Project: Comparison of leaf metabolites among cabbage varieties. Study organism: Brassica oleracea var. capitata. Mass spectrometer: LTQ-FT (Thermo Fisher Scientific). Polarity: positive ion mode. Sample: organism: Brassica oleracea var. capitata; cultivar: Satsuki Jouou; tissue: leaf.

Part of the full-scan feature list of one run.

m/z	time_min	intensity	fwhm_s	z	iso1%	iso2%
664.464	46.49	6.6e3	34	-	-	-
1118.763	46.52	1.1e4	23	-	-	-
1101.634	46.52	9.8e3	9	-	-	-
1140.565	46.52	9.4e3	11	-	-	-
1120.649	46.52	6.9e3	21	-	-	-
757.586	46.52	5.7e3	23	-	-	-
309.999	46.55	1.6e4	11	-	-	-
739.454	46.55	1.3e4	32	-	-	-
554.155	46.55	7.7e3	23	-	-	-
249.206	46.58	1.7e4	53	-	-	-
633.412	46.58	1.5e4	32	-	-	-
397.382	46.58	1.5e4	32	-	-	-
710.471	46.58	1.2e4	47	-	-	-
266.232	46.61	3.1e4	32	-	-	-
1146.754	46.61	1.2e4	15	-	-	-
810.938	46.61	1.1e4	28	-	-	-
381.028	46.61	8.8e3	21	-	-	-
847.533	46.61	7.4e3	13	-	-	-
551.330	46.61	7.2e3	13	-	-	-
640.286	46.64	1.0e4	28	-	-	-
742.538	46.64	8.5e3	49	-	-	-
709.497	46.64	8.3e3	28	-	-	-
1125.602	46.68	1.4e4	60	-	-	-
833.500	46.71	7.5e3	12	-	-	-
1124.540	46.71	5.8e3	40	-	-	-
658.407	46.74	1.5e4	13	-	-	-
223.611	46.74	9.3e3	30	-	-	-
810.956	46.74	8.1e3	49	-	-	-
551.853	46.77	1.5e4	61	-	-	-
1125.727	46.77	9.5e3	19	-	-	-
628.171	46.77	7.6e3	15	-	-	-
381.035	46.80	4.7e4	32	-	-	-
726.345	46.80	2.2e4	11	-	-	-
756.573	46.80	1.2e4	53	-	-	-
757.485	46.80	6.2e3	15	-	-	-
541.281	46.84	3.1e4	64	-	-	-
1019.750	46.84	1.2e4	23	-	-	-
235.187	46.84	5.8e3	15	-	-	-
740.523	46.87	1.7e4	45	-	-	-
391.284	46.87	9.2e3	40	-	-	-
519.139	46.87	9.0e3	8	-	-	-
855.502	46.87	8.4e3	19	-	-	-
1124.721	46.90	2.3e4	25	-	-	-
1317.751	46.90	1.1e4	74	-	-	-
1102.772	46.90	9.7e3	32	-	-	-
724.470	46.90	6.0e3	15	-	-	-
266.232	46.93	2.7e4	9	1	20	-
818.914	46.93	1.5e4	115	-	-	-
1118.792	46.93	5.4e3	19	-	-	-
1495.728	46.96	1.3e4	13	-	-	-
1315.739	46.96	1.3e4	28	-	-	-
235.185	46.96	9.5e3	38	-	-	-
708.438	46.99	6.4e3	25	-	-	-
1125.754	46.99	5.2e3	17	-	-	-
469.353	47.02	3.3e4	131	-	-	-
539.623	47.02	1.2e4	23	-	-	-
1104.705	47.02	1.0e4	30	-	-	-
612.206	47.05	1.1e4	11	-	-	-
598.490	47.05	1.1e4	17	-	-	-
611.168	47.05	8.4e3	23	-	-	-
732.480	47.09	9.7e3	34	-	-	-
709.497	47.09	7.1e3	11	-	-	-
695.435	47.09	6.4e3	27	-	-	-
628.176	47.09	5.9e3	30	-	-	-
1140.571	47.12	1.3e4	26	-	-	-
850.545	47.15	2.2e4	93	-	-	-
741.526	47.18	1.1e4	30	-	-	-
811.902	47.18	1.0e4	11	-	-	-
236.182	47.21	2.9e4	40	-	-	-
359.753	47.21	1.2e4	13	-	-	-
327.264	47.21	5.2e3	28	-	-	-
1106.672	47.25	1.2e4	46	-	-	-
223.609	47.25	9.0e3	26	-	-	-
1120.652	47.25	5.5e3	11	-	-	-
381.035	47.28	3.8e4	24	-	-	-
727.510	47.28	2.3e4	123	-	-	-
1102.616	47.28	1.1e4	56	-	-	-
617.514	47.28	9.9e3	13	-	-	-
235.165	47.28	7.4e3	11	-	-	-
726.469	47.28	7.4e3	28	-	-	-
1118.794	47.28	6.7e3	13	-	-	-
308.000	47.31	3.3e4	70	-	-	-
696.468	47.31	1.7e4	49	-	-	-
327.271	47.34	2.5e4	11	-	-	-
851.549	47.34	1.4e4	13	-	-	-
810.454	47.34	9.2e3	117	-	-	-
376.051	47.34	8.1e3	38	-	-	-
756.587	47.34	6.0e3	15	-	-	-
1102.637	47.37	8.9e3	13	-	-	-
1123.796	47.37	6.0e3	15	-	-	-
382.029	47.40	3.5e4	20	-	-	-
609.270	47.40	3.3e4	34	-	-	-
311.994	47.40	1.1e4	58	-	-	-
378.018	47.40	9.9e3	13	-	-	-
235.165	47.43	1.3e4	17	-	-	-
958.644	47.43	1.0e4	17	-	-	-
1124.796	47.43	8.2e3	11	-	-	-
307.995	47.43	6.8e3	11	-	-	-
981.974	47.46	9.9e3	9	-	-	-
309.997	47.49	2.7e4	47	-	-	-
551.853	47.49	1.6e4	49	-	-	-
1125.612	47.49	1.4e4	96	-	-	-
709.510	47.49	6.8e3	11	-	-	-
1123.716	47.52	4.1e4	36	1	63	-
327.271	47.52	2.6e4	13	-	-	-
707.482	47.52	8.8e3	56	-	-	-
540.928	47.52	7.8e3	34	-	-	-
712.491	47.55	1.1e4	81	-	-	-
784.586	47.55	9.7e3	32	-	-	-
824.544	47.59	1.2e4	34	-	-	-
758.496	47.59	1.2e4	26	-	-	-
683.466	47.59	1.2e4	13	-	-	-
610.306	47.59	1.1e4	178	-	-	-
724.454	47.59	1.0e4	78	-	-	-
376.022	47.62	1.9e4	8	-	-	-
235.174	47.62	1.4e4	21	-	-	-
378.018	47.62	1.1e4	13	-	-	-
714.475	47.62	7.0e3	38	-	-	-
524.371	47.65	2.0e4	12	-	-	-
309.997	47.65	1.8e4	7	-	-	-
537.149	47.65	1.6e4	85	-	-	-
851.547	47.65	1.4e4	9	-	-	-
540.622	47.65	8.8e3	30	-	-	-
609.141	47.65	6.2e3	13	-	-	-
1139.694	47.75	9.9e3	8	-	-	-
266.232	47.78	2.5e4	49	-	-	-
359.751	47.78	1.6e4	32	-	-	-
1121.640	47.78	1.2e4	30	-	-	-
519.137	47.78	8.2e3	12	-	-	-
381.026	47.78	7.3e3	30	-	-	-
757.577	47.78	5.2e3	12	-	-	-
541.281	47.81	3.0e4	36	-	-	-
382.029	47.81	3.0e4	17	-	-	-
377.047	47.81	1.0e4	19	-	-	-
611.264	47.81	6.0e3	23	-	-	-
1118.793	47.84	8.3e3	63	-	-	-
310.310	47.87	1.3e4	27	-	-	-
1021.771	47.87	7.4e3	13	-	-	-
235.165	47.90	1.6e4	7	-	-	-
1019.750	47.90	1.1e4	41	-	-	-
1104.704	47.90	1.1e4	7	-	-	-
308.000	47.93	4.2e4	17	-	-	-
608.267	47.93	1.0e4	23	-	-	-
612.290	47.93	1.0e4	23	-	-	-
1140.701	47.93	8.6e3	25	-	-	-
694.452	47.96	1.1e4	15	-	-	-
810.843	47.96	8.4e3	19	-	-	-
380.039	48.00	2.0e4	21	-	-	-
727.493	48.00	7.6e3	13	-	-	-
353.268	48.03	3.6e4	11	-	-	-
382.029	48.03	3.0e4	12	-	-	-
376.022	48.03	1.9e4	29	-	-	-
710.448	48.03	1.1e4	19	-	-	-
1124.537	48.03	1.0e4	51	-	-	-
1123.792	48.03	7.5e3	23	-	-	-
310.310	48.03	7.3e3	14	-	-	-
555.175	48.06	2.3e4	158	-	-	-
693.420	48.06	1.7e4	17	-	-	-
726.345	48.09	1.8e4	27	-	-	-
1325.845	48.09	1.8e4	36	-	-	-
1065.637	48.09	9.5e3	11	-	-	-
1125.757	48.09	8.1e3	51	-	-	-
327.271	48.13	2.3e4	12	-	-	-
641.270	48.13	1.4e4	83	-	-	-
249.206	48.16	1.5e4	89	-	-	-
237.187	48.16	6.7e3	10	-	-	-
716.535	48.19	4.5e4	52	1	38	-
345.282	48.19	1.7e4	46	-	-	-
379.043	48.19	1.3e4	12	-	-	-
960.662	48.19	1.2e4	84	-	-	-
727.379	48.19	9.2e3	21	-	-	-
726.298	48.19	8.2e3	15	-	-	-
716.553	48.22	3.2e4	40	1	49	-
609.270	48.22	3.1e4	65	-	-	-
812.420	48.22	9.4e3	33	-	-	-
725.474	48.22	8.5e3	70	-	-	-
708.484	48.26	7.6e3	15	-	-	-
519.138	48.26	7.1e3	8	-	-	-
1118.764	48.29	1.3e4	52	-	-	-
776.233	48.29	1.1e4	12	-	-	-
1104.706	48.29	1.1e4	29	-	-	-
610.306	48.29	1.0e4	106	-	-	-
376.021	48.32	2.3e4	12	-	-	-
1432.126	48.32	1.8e4	38	1	92	-
378.019	48.32	1.7e4	36	-	-	-
1019.750	48.32	9.8e3	17	-	-	-
1123.715	48.35	4.5e4	35	1	81	-
308.000	48.35	3.4e4	17	-	-	-
266.232	48.35	2.4e4	19	-	-	-
811.401	48.35	2.3e4	23	-	-	-
1324.841	48.35	2.0e4	44	-	-	-
1125.615	48.35	1.4e4	36	-	-	-
1139.695	48.35	1.1e4	10	-	-	-
327.271	48.38	2.7e4	15	-	-	-
1119.767	48.38	8.6e3	55	-	-	-
1102.639	48.38	7.6e3	46	-	-	-
716.597	48.41	1.7e4	48	-	-	-
1316.742	48.41	1.1e4	13	-	-	-
782.551	48.41	8.3e3	13	-	-	-
826.562	48.41	6.3e3	13	-	-	-
